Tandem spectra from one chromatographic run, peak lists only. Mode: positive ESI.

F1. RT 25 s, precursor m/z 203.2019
strong (>30%): 188.0696 159.0891 146.0565 144.0781 132.0973 132.0753 118.0617
medium (5-30%): 201.0671 189.0724 188.2046 188.0954 186.9482 184.0101 174.0671 170.0555 168.0040 163.0478 145.9176 143.0704 142.0723 142.0641 142.0578 136.9429 130.0482 122.0648 119.0650 117.1124 117.0668 115.8753 110.0681 109.0932 107.9097 103.0512 78.0090
weak (<5%): 146.1821

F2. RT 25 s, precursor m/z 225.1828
strong (>30%): 223.1599 223.1049 217.0990 209.1659 203.9582 191.1390 190.2218 186.9475 181.0455 177.0966 167.0870 155.9962 144.9601 143.9628 141.9563 137.0617 121.0810 120.0771 110.9718 110.0639 103.0502 98.9508 82.0424

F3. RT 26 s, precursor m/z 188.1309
strong (>30%): 176.0708 159.0656 155.0607 146.0584 143.0970 143.0718 128.9481 118.0609 116.0567 115.0558
medium (5-30%): 170.0555 163.9435 157.9357 156.0409 148.1180 147.0616 146.9989 146.1605 145.9465 145.9249 144.0880 144.0780 144.0743 142.0615 135.0332 132.0989 128.0593 127.0817 127.0547 126.0452 117.0522 113.9620 110.9697 107.0927

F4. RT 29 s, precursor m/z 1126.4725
strong (>30%): 976.1823 944.0239 922.0037 834.7792 332.8591 283.1304 205.0951 188.0674 146.0607 106.0511
medium (5-30%): 1077.0319 1031.0001 1027.3679 1019.6652 996.7056 980.4893 950.9386 922.9988 908.8553 890.1287 800.2019 790.9861 722.1784 677.9542 575.9752 504.7314 432.8616 364.1130 343.9056 274.0604 267.1116 210.0761 209.0881 203.0497 189.0737 91.8788

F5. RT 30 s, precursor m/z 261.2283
strong (>30%): 245.0875 244.1212 240.9218 231.0067 227.1640 223.8768 219.9286 201.1263 198.1056 158.1133 132.0993 132.0782 130.0485 90.9523
medium (5-30%): 244.1140

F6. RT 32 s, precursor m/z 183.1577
strong (>30%): 181.0710 181.0510 159.9729 154.8948 143.9534 141.9533 136.1014 129.0408 128.9346 127.0840 127.0391 126.9651 103.9593 99.9212 97.9686
medium (5-30%): 181.1688 162.0281 140.9444 124.9107 84.0936

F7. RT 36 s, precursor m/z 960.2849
strong (>30%): 850.5836 811.0803 803.4424 780.8845 774.8520 766.3621 761.5168 748.8854 715.8776 711.9805 693.9800 409.0790 301.1195 249.0535 207.0361 183.0941
medium (5-30%): 708.9415 227.9894

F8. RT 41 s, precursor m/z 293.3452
strong (>30%): 160.1326
medium (5-30%): 273.2251 264.9278 252.1027 246.0856 206.1324 204.0948 203.1096 202.0277 165.0486 162.1345 161.1325 161.0696 141.1192 122.9944

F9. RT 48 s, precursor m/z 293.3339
strong (>30%): 161.1351 160.1304 95.0451
medium (5-30%): 275.1552 273.2277 233.0738 205.0366 204.9198 191.1725 183.0994 182.2146 177.0198 171.0741 160.1112 160.0558 142.1160 140.0385 139.0630 139.0335 131.0010 124.0448 123.0384 75.9732

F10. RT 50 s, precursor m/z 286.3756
strong (>30%): 284.2903 268.8186 249.0975 248.2471 209.1889 193.9965 172.1403 160.1339 129.0475 125.0908 112.0245 101.0541

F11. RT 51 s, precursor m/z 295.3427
strong (>30%): 293.2407 160.1297
medium (5-30%): 293.1008 257.2480 253.1494 239.2377 235.1077 234.1385 221.0308 161.1251 160.0987 142.1161 114.0895 112.0245 97.0989
weak (<5%): 186.8178 165.1252

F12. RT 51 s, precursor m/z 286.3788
strong (>30%): 268.0265 261.0040 248.2440 244.9335 244.0172 229.0241 221.0426 215.1946 209.1890 205.8096 194.9966 193.9976 192.9818 170.0452 167.1411 138.9787 130.0804 115.0287 99.0320
medium (5-30%): 244.9849 134.9847 111.9634

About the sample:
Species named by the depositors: Homo sapiens
Acquired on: maXis
Study: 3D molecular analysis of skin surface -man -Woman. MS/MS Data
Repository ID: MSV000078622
